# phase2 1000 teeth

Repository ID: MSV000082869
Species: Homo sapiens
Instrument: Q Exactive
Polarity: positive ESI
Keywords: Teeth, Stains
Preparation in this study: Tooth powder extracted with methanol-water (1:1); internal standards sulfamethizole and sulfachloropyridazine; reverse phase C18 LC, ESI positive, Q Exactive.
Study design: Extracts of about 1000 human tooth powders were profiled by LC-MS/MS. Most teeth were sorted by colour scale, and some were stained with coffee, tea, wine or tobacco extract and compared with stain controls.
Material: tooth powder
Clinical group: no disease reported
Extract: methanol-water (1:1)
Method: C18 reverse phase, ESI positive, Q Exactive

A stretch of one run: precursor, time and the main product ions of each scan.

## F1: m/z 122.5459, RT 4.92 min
BEGIN PEAKS
- 105.069 2
- 97.028 2
- 95.048 4
- 88.023 49
- 81.069 2
- 79.017 100
END PEAKS

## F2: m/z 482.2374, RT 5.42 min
BEGIN PEAKS
- 482.237 100
- 390.175 37
- 389.180 1
- 356.215 1
- 354.219 1
- 303.105 4
- 133.085 1
- 127.012 1
- 92.057 1
- 91.054 27
- 89.059 1
END PEAKS

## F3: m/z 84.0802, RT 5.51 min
BEGIN PEAKS
- 84.080 74
- 84.044 100
- 83.915 2
END PEAKS

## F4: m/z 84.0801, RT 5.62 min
BEGIN PEAKS
- 84.080 66
- 84.055 16
- 84.044 100
END PEAKS

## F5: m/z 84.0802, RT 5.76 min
BEGIN PEAKS
- 84.080 73
- 84.055 18
- 84.044 100
END PEAKS

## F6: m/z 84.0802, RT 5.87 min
BEGIN PEAKS
- 84.080 100
- 81.765 3
END PEAKS

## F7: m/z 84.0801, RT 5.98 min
BEGIN PEAKS
- 84.080 91
- 84.055 19
- 84.044 100
END PEAKS

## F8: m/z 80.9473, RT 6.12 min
BEGIN PEAKS
- 80.947 100
- 79.054 6
END PEAKS

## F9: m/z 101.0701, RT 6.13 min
BEGIN PEAKS
- 101.114 6
- 101.107 9
- 101.078 50
- 101.070 100
- 101.034 17
END PEAKS

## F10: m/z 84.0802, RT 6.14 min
BEGIN PEAKS
- 84.080 100
- 76.097 2
END PEAKS

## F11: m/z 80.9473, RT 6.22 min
BEGIN PEAKS
- 80.947 100
- 79.054 24
END PEAKS

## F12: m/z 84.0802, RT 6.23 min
BEGIN PEAKS
- 84.080 100
- 84.063 15
- 84.055 21
- 84.044 86
END PEAKS

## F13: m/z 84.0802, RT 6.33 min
BEGIN PEAKS
- 84.080 100
- 84.063 16
- 84.055 19
- 84.044 90
END PEAKS

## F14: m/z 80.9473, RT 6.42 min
BEGIN PEAKS
- 80.947 100
- 79.054 6
- 75.875 5
END PEAKS

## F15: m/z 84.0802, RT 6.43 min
BEGIN PEAKS
- 84.080 100
- 84.055 21
- 84.044 80
END PEAKS

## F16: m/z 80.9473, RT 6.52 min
BEGIN PEAKS
- 80.947 100
- 79.054 6
END PEAKS

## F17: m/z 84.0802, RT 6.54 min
BEGIN PEAKS
- 84.080 100
- 84.063 20
- 84.055 17
- 84.044 54
END PEAKS

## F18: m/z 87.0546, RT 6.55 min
BEGIN PEAKS
- 87.055 100
- 84.958 2
END PEAKS

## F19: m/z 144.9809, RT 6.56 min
BEGIN PEAKS
- 144.981 10
- 121.965 100
- 103.955 10
END PEAKS

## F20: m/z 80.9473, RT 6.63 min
BEGIN PEAKS
- 80.947 100
- 79.054 9
END PEAKS

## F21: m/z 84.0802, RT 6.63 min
BEGIN PEAKS
- 84.080 100
- 84.063 14
- 84.055 19
- 84.044 59
END PEAKS

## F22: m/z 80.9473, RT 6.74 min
BEGIN PEAKS
- 80.947 100
- 79.054 5
END PEAKS

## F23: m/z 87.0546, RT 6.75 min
BEGIN PEAKS
- 87.099 4
- 87.091 10
- 87.063 21
- 87.055 100
END PEAKS

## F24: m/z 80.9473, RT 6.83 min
BEGIN PEAKS
- 80.947 100
- 79.054 4
END PEAKS

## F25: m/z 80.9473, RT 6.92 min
BEGIN PEAKS
- 81.052 24
- 81.044 88
- 80.947 100
- 80.776 3
END PEAKS

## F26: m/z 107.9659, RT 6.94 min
BEGIN PEAKS
- 107.966 64
- 100.863 43
- 81.044 56
- 80.049 100
END PEAKS

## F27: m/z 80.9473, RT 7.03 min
BEGIN PEAKS
- 81.069 3
- 81.052 15
- 81.044 60
- 80.947 100
END PEAKS

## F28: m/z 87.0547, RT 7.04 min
BEGIN PEAKS
- 87.099 2
- 87.091 11
- 87.063 15
- 87.055 100
- 86.068 2
END PEAKS

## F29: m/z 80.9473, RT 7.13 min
BEGIN PEAKS
- 81.069 4
- 81.052 19
- 81.044 70
- 80.947 100
END PEAKS

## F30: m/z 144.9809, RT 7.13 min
BEGIN PEAKS
- 144.981 10
- 121.965 100
- 103.955 11
END PEAKS

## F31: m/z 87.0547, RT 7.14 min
BEGIN PEAKS
- 87.055 100
- 77.485 1
END PEAKS

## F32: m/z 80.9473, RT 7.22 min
BEGIN PEAKS
- 80.947 100
- 75.520 3
END PEAKS

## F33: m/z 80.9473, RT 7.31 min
BEGIN PEAKS
- 81.052 23
- 81.044 84
- 80.947 100
- 80.502 4
END PEAKS

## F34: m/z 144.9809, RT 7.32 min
BEGIN PEAKS
- 144.981 10
- 121.965 100
- 103.955 11
- 100.111 1
END PEAKS

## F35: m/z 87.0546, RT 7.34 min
BEGIN PEAKS
- 87.099 6
- 87.091 13
- 87.063 13
- 87.055 100
END PEAKS

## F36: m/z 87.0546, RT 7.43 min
BEGIN PEAKS
- 87.054 100
- 84.990 4
END PEAKS

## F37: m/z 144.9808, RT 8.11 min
BEGIN PEAKS
- 144.981 11
- 121.965 100
- 103.955 10
- 100.111 3
END PEAKS

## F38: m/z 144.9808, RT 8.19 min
BEGIN PEAKS
- 144.981 12
- 121.965 100
- 103.955 10
- 100.111 3
END PEAKS

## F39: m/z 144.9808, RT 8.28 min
BEGIN PEAKS
- 144.981 11
- 121.965 100
- 103.955 11
- 100.111 3
END PEAKS

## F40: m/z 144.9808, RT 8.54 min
BEGIN PEAKS
- 144.981 10
- 121.965 100
- 103.955 10
- 100.111 3
END PEAKS

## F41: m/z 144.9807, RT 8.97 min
BEGIN PEAKS
- 144.981 11
- 121.965 100
- 103.955 11
- 100.111 2
END PEAKS

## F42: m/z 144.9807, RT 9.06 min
BEGIN PEAKS
- 144.981 11
- 121.965 100
- 103.955 10
- 100.111 2
END PEAKS

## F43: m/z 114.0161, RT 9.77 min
BEGIN PEAKS
- 100.006 5
- 91.000 100
- 90.947 3
- 81.995 16
- 80.931 1
END PEAKS

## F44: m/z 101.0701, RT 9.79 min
BEGIN PEAKS
- 101.070 100
- 87.015 3
- 84.044 2
END PEAKS

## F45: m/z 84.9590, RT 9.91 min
BEGIN PEAKS
- 85.083 4
- 85.075 19
- 85.047 6
- 85.039 23
- 84.959 100
END PEAKS

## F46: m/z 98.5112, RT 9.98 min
BEGIN PEAKS
- 96.008 11
- 90.947 21
- 87.003 100
- 82.065 3
- 81.044 3
- 81.033 2
- 77.998 8
END PEAKS

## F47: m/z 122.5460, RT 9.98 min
BEGIN PEAKS
- 105.069 3
- 97.028 2
- 96.044 1
- 95.048 1
- 88.023 51
- 79.054 1
- 79.017 100
END PEAKS
